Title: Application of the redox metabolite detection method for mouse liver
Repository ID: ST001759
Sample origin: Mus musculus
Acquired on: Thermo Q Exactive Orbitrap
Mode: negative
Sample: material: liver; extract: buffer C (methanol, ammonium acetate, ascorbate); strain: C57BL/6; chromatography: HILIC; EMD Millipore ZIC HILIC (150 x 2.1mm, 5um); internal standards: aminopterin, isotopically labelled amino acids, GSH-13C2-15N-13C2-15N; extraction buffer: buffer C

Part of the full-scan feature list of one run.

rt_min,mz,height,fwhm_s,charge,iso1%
9.96,511.214,2.2e4,6,-,-
9.98,389.030,6.7e4,10,-,-
9.98,538.019,2.9e4,10,-,-
9.98,171.015,2.0e5,11,-,-
9.98,598.037,1.6e5,10,1,17
9.98,425.038,1.1e5,22,-,-
9.98,171.017,8.6e4,13,-,-
9.98,216.135,8.5e4,13,-,-
9.98,538.979,7.4e4,8,-,-
9.98,620.022,7.1e4,10,-,-
9.98,122.025,6.9e4,311,-,-
9.98,595.022,6.3e4,8,-,-
9.98,558.999,6.0e4,10,-,-
9.98,370.023,4.3e4,10,-,-
9.98,366.006,4.2e4,8,-,-
9.98,127.076,4.1e4,31,-,-
9.98,459.031,3.5e4,9,-,-
9.98,334.126,3.3e4,13,-,-
9.98,393.038,3.0e4,18,-,-
9.98,166.023,2.8e4,9,-,-
9.98,363.010,2.8e4,10,-,-
9.98,382.551,2.6e4,17,-,-
9.98,447.991,2.5e4,14,-,-
9.98,409.013,2.5e4,9,-,-
10.00,656.044,2.3e4,7,-,-
10.02,421.039,1.3e5,12,1,15
10.02,290.968,1.0e5,15,-,-
10.02,273.038,9.2e4,17,-,-
10.02,439.050,3.8e4,13,-,-
10.02,557.031,2.7e4,10,-,-
10.02,308.099,2.2e4,11,-,-
10.04,553.047,9.8e4,9,1,23
10.06,448.005,9.0e4,12,-,-
10.06,466.003,8.7e4,13,1,29
10.06,385.016,7.7e4,12,-,-
10.06,247.049,7.3e4,14,-,-
10.06,689.042,5.1e4,7,-,-
10.06,323.013,4.0e4,12,-,-
10.06,495.101,3.7e4,11,2,47
10.06,341.026,3.6e4,11,-,-
10.06,232.925,2.9e4,4,-,-
10.06,233.191,2.6e4,6,-,-
10.06,555.011,2.5e4,9,-,-
10.06,659.116,2.5e4,11,-,-
10.06,282.039,2.3e4,7,-,-
10.06,266.151,2.2e4,11,-,-
10.08,341.005,8.2e4,11,-,-
10.09,426.057,2.1e5,17,-,-
10.09,96.977,1.1e5,39,-,-
10.09,230.022,8.4e4,14,-,-
10.09,365.053,7.5e4,14,-,-
10.09,750.064,7.4e4,11,-,-
10.09,517.024,6.2e4,11,1,25
10.09,337.056,5.9e4,15,-,-
10.09,88.012,4.9e4,26,-,-
10.09,800.075,4.0e4,11,-,-
10.09,499.061,3.3e4,7,-,-
10.09,298.070,3.1e4,8,-,-
10.09,286.060,3.0e4,4,-,-
10.09,669.049,2.6e4,10,-,-
10.09,96.009,2.4e4,9,-,-
10.09,251.165,2.3e4,11,-,-
10.09,448.996,2.2e4,16,-,-
10.11,494.047,4.6e4,15,-,-
10.13,111.020,1.2e5,18,-,-
10.13,164.057,1.0e5,22,-,-
10.13,193.024,9.8e4,35,-,-
10.13,210.034,9.4e4,30,-,-
10.13,425.004,8.4e4,14,-,-
10.13,443.014,6.3e4,11,1,19
10.13,930.114,4.1e4,9,-,-
10.13,401.007,3.8e4,12,-,-
10.13,131.024,3.8e4,26,-,-
10.13,274.105,3.7e4,13,-,-
10.13,166.044,3.4e4,64,-,-
10.13,313.045,3.2e4,9,-,-
10.13,93.019,3.1e4,11,-,-
10.13,644.025,3.0e4,14,-,-
10.13,555.050,2.8e4,11,-,-
10.13,97.030,2.7e4,13,-,-
10.13,142.999,2.5e4,22,-,-
10.13,210.029,2.5e4,11,-,-
10.13,167.072,2.4e4,9,-,-
10.15,628.059,1.7e5,14,1,18
10.15,493.027,1.1e5,10,1,15
10.17,185.057,1.9e5,15,-,-
10.17,357.104,1.8e5,17,1,17
10.17,537.038,5.6e4,12,-,-
10.17,820.088,4.4e4,13,-,-
10.17,127.004,4.0e4,28,-,-
10.17,563.070,3.7e4,14,-,-
10.17,341.109,3.6e4,20,-,-
10.17,221.067,3.4e4,23,-,-
10.17,679.131,3.3e4,13,-,-
10.17,202.072,3.2e4,11,-,-
10.17,127.040,3.2e4,33,-,-
10.17,366.992,3.1e4,11,-,-
10.17,111.045,2.7e4,53,-,-
10.17,509.082,2.7e4,11,-,-
10.17,234.158,2.6e4,9,-,-
10.17,640.033,2.3e4,15,-,-
10.19,337.042,2.2e4,22,-,-
10.20,407.028,1.2e5,25,-,-
10.20,294.994,6.4e4,23,-,-
10.20,281.028,5.8e4,16,-,-
10.20,217.016,5.1e4,20,-,-
10.20,613.143,4.2e4,13,-,-
10.20,406.032,4.0e4,13,-,-
10.20,531.050,4.0e4,11,-,-
10.20,220.147,3.7e4,12,-,-
10.20,225.050,2.6e4,12,-,-
10.20,697.142,2.6e4,10,-,-
10.20,313.004,2.5e4,33,-,-
10.20,502.980,2.5e4,9,-,-
10.20,223.134,2.4e4,10,-,-
10.20,842.071,2.4e4,9,-,-
10.20,242.221,2.4e4,15,-,-
10.20,461.025,2.3e4,7,-,-
10.22,424.043,4.1e4,16,-,-
10.22,394.966,3.5e4,12,-,-
10.24,258.038,1.2e5,13,-,-
10.24,375.038,1.0e5,5,1,14
10.24,286.060,8.0e4,4,-,-
10.24,130.999,7.0e4,31,-,-
10.24,174.052,5.9e4,18,-,-
10.24,351.099,5.5e4,11,-,-
10.24,345.023,4.3e4,5,-,-
10.24,650.041,3.7e4,9,-,-
10.24,377.014,3.5e4,9,-,-
10.24,232.925,3.2e4,19,-,-
10.24,374.042,3.0e4,5,-,-
10.24,208.046,2.9e4,22,-,-
10.24,618.088,2.9e4,13,-,-
10.24,151.077,2.8e4,42,-,-
10.24,182.010,2.7e4,24,-,-
10.24,211.035,2.3e4,9,-,-
10.24,126.020,2.3e4,22,-,-
10.24,225.186,2.2e4,9,-,-
10.26,423.041,7.6e4,15,-,-
10.26,361.039,4.4e4,12,1,32
10.26,533.136,3.1e4,15,-,-
10.28,105.019,1.9e5,70,-,-
10.28,75.009,1.7e5,31,-,-
10.28,405.030,7.8e4,15,-,-
10.28,213.002,7.1e4,20,-,-
10.28,251.018,4.1e4,13,-,-
10.28,441.050,4.1e4,10,-,-
10.28,253.050,3.6e4,14,-,-
10.28,154.015,3.5e4,39,-,-
10.28,246.977,2.9e4,21,-,-
10.28,164.981,2.7e4,18,-,-
10.28,306.969,2.7e4,9,-,-
10.28,280.104,2.6e4,15,-,-
10.28,184.977,2.5e4,13,-,-
10.28,301.018,2.3e4,11,-,-
10.28,198.054,2.2e4,11,-,-
10.30,252.994,3.2e4,15,-,-
10.31,343.029,8.0e4,14,-,-
10.31,192.973,6.4e4,15,-,-
10.31,260.089,5.9e4,18,-,-
10.31,390.982,4.4e4,20,1,14
10.31,171.041,3.3e4,13,-,-
10.31,372.972,3.3e4,13,-,-
10.31,94.993,3.3e4,31,-,-
10.31,328.059,2.5e4,13,-,-
10.31,173.068,2.4e4,15,-,-
10.31,96.009,2.3e4,28,-,-
10.31,286.970,2.2e4,12,-,-
10.33,382.551,3.3e4,19,-,-
10.35,539.067,1.2e5,9,1,19
10.35,561.051,6.8e4,8,1,9
10.35,154.948,4.3e4,31,-,-
10.35,557.079,3.9e4,12,-,-
10.35,113.061,3.7e4,37,-,-
10.35,228.997,3.7e4,14,-,-
10.35,415.147,3.2e4,10,-,-
10.35,579.061,3.1e4,7,-,-
10.35,114.020,3.1e4,20,-,-
10.35,183.103,3.1e4,26,-,-
10.35,583.032,2.7e4,7,-,-
10.35,166.023,2.6e4,22,-,-
10.35,268.077,2.2e4,11,-,-
10.39,96.977,9.7e4,31,-,-
10.39,695.091,5.6e4,9,1,30
10.39,227.072,3.9e4,12,-,-
10.39,122.968,3.8e4,20,-,-
10.39,198.954,3.3e4,20,-,-
10.39,359.043,3.3e4,9,-,-
10.39,188.940,3.2e4,9,-,-
10.39,332.063,3.1e4,9,-,-
10.39,290.100,3.0e4,13,-,-
10.39,175.017,2.9e4,9,-,-
10.39,93.018,2.8e4,15,-,-
10.39,162.960,2.8e4,9,-,-
10.39,308.099,2.6e4,9,-,-
10.39,402.998,2.6e4,11,-,-
10.39,92.025,2.6e4,13,-,-
10.39,229.083,2.5e4,15,-,-
10.39,424.980,2.4e4,9,-,-
10.39,146.018,2.3e4,13,-,-
